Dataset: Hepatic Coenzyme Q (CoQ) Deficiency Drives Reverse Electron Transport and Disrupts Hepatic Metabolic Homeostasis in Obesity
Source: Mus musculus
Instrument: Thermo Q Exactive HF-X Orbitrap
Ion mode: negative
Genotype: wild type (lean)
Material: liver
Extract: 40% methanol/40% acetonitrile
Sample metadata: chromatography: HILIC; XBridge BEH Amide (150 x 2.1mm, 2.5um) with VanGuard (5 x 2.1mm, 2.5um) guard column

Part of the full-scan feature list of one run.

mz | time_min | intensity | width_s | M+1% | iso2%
485.328 | 1.31 | 3.2e4 | 6 | - | -
211.134 | 1.31 | 2.8e4 | 12 | - | -
265.145 | 1.31 | 2.1e4 | 8 | - | -
501.322 | 1.33 | 6.8e4 | 6 | - | -
137.927 | 1.33 | 5.4e4 | 6 | - | -
317.212 | 1.33 | 4.4e4 | 10 | - | -
217.060 | 1.33 | 3.5e4 | 4 | - | -
333.207 | 1.33 | 3.1e4 | 9 | - | -
141.047 | 1.33 | 2.4e4 | 4 | - | -
242.176 | 1.33 | 2.2e4 | 5 | - | -
96.977 | 1.33 | 2.0e4 | 31 | - | -
76.970 | 1.35 | 1.2e5 | 22 | - | -
202.026 | 1.35 | 8.4e4 | 16 | 20 | -
158.939 | 1.35 | 4.8e4 | 16 | - | -
126.905 | 1.35 | 3.0e4 | 18 | - | -
112.986 | 1.35 | 2.3e4 | 35 | - | -
185.118 | 1.35 | 2.3e4 | 17 | - | -
183.103 | 1.35 | 2.2e4 | 22 | - | -
378.985 | 1.35 | 2.1e4 | 11 | - | -
241.145 | 1.35 | 2.0e4 | 6 | - | -
166.984 | 1.35 | 1.8e4 | 22 | - | -
227.129 | 1.35 | 1.7e4 | 17 | - | -
235.974 | 1.37 | 1.8e5 | 26 | - | -
234.976 | 1.37 | 1.7e5 | 41 | 7 | 39
381.009 | 1.37 | 1.1e5 | 22 | 13 | -
456.996 | 1.37 | 8.5e4 | 14 | - | -
158.909 | 1.37 | 7.7e4 | 6 | - | -
132.982 | 1.37 | 7.1e4 | 29 | - | -
332.982 | 1.37 | 6.3e4 | 13 | - | -
196.994 | 1.37 | 4.8e4 | 30 | - | -
359.015 | 1.37 | 4.6e4 | 8 | - | -
239.970 | 1.37 | 4.0e4 | 26 | - | -
117.056 | 1.37 | 3.4e4 | 18 | - | -
414.985 | 1.37 | 3.3e4 | 13 | - | -
202.988 | 1.37 | 3.1e4 | 18 | - | -
532.982 | 1.37 | 3.1e4 | 5 | - | -
283.029 | 1.37 | 2.9e4 | 17 | - | -
169.087 | 1.37 | 2.7e4 | 18 | - | -
219.999 | 1.37 | 2.4e4 | 17 | - | -
224.993 | 1.37 | 2.3e4 | 17 | - | -
157.051 | 1.37 | 2.1e4 | 22 | - | -
182.920 | 1.37 | 2.1e4 | 25 | - | -
159.066 | 1.37 | 1.8e4 | 23 | - | -
161.865 | 1.37 | 1.7e4 | 18 | - | -
143.071 | 1.39 | 3.1e4 | 23 | - | -
157.087 | 1.39 | 3.0e4 | 32 | - | -
241.968 | 1.39 | 2.0e4 | 21 | - | -
248.803 | 1.43 | 4.1e4 | 22 | - | -
137.927 | 1.47 | 1.1e5 | 15 | - | -
130.944 | 1.47 | 2.4e4 | 17 | - | -
202.091 | 1.47 | 1.8e4 | 17 | - | -
244.807 | 1.50 | 1.1e5 | 25 | - | -
256.996 | 1.50 | 9.7e4 | 31 | - | -
115.921 | 1.50 | 6.9e4 | 21 | - | -
189.008 | 1.50 | 6.6e4 | 17 | - | -
103.040 | 1.50 | 6.2e4 | 22 | - | -
116.918 | 1.50 | 6.1e4 | 32 | - | -
224.804 | 1.50 | 5.5e4 | 26 | - | -
216.944 | 1.50 | 4.3e4 | 5 | - | -
183.913 | 1.50 | 2.9e4 | 21 | - | -
232.979 | 1.50 | 2.8e4 | 29 | - | -
226.801 | 1.50 | 2.7e4 | 27 | - | -
706.637 | 1.50 | 2.3e4 | 15 | - | -
120.017 | 1.50 | 2.3e4 | 50 | - | -
463.012 | 1.50 | 2.2e4 | 21 | - | -
100.905 | 1.50 | 2.1e4 | 25 | - | -
171.066 | 1.50 | 2.1e4 | 12 | - | -
174.955 | 1.50 | 1.9e4 | 29 | - | -
217.120 | 1.50 | 1.8e4 | 26 | - | -
421.002 | 1.50 | 1.8e4 | 28 | - | -
160.908 | 1.52 | 1.2e5 | 28 | - | -
186.114 | 1.52 | 2.0e4 | 9 | - | -
114.920 | 1.54 | 1.2e5 | 29 | - | -
119.035 | 1.54 | 9.7e4 | 140 | - | -
137.918 | 1.54 | 9.4e4 | 29 | - | -
338.999 | 1.54 | 5.3e4 | 22 | - | -
141.048 | 1.54 | 4.7e4 | 17 | - | -
138.020 | 1.54 | 2.4e4 | 31 | - | -
139.915 | 1.54 | 2.0e4 | 30 | - | -
232.764 | 1.56 | 1.6e5 | 20 | - | -
230.766 | 1.56 | 1.4e5 | 20 | - | -
234.762 | 1.56 | 1.2e5 | 18 | - | -
246.805 | 1.56 | 9.7e4 | 25 | - | -
236.759 | 1.56 | 3.5e4 | 21 | - | -
255.771 | 1.56 | 2.8e4 | 18 | - | -
99.926 | 1.56 | 2.0e4 | 24 | - | -
253.773 | 1.56 | 1.9e4 | 20 | - | -
161.885 | 1.58 | 5.4e4 | 34 | - | -
140.925 | 1.60 | 2.3e4 | 30 | - | -
141.109 | 1.60 | 1.9e4 | 11 | - | -
268.851 | 1.63 | 5.4e4 | 19 | - | -
270.850 | 1.63 | 4.1e4 | 25 | - | -
166.908 | 1.63 | 2.2e4 | 17 | - | -
201.822 | 1.65 | 8.0e4 | 16 | - | -
199.824 | 1.65 | 5.8e4 | 16 | - | -
161.884 | 1.65 | 3.2e4 | 28 | - | -
108.996 | 1.65 | 2.9e4 | 25 | - | -
203.820 | 1.65 | 2.7e4 | 16 | - | -
276.714 | 1.65 | 2.4e4 | 16 | - | -
248.848 | 1.65 | 2.2e4 | 22 | - | -
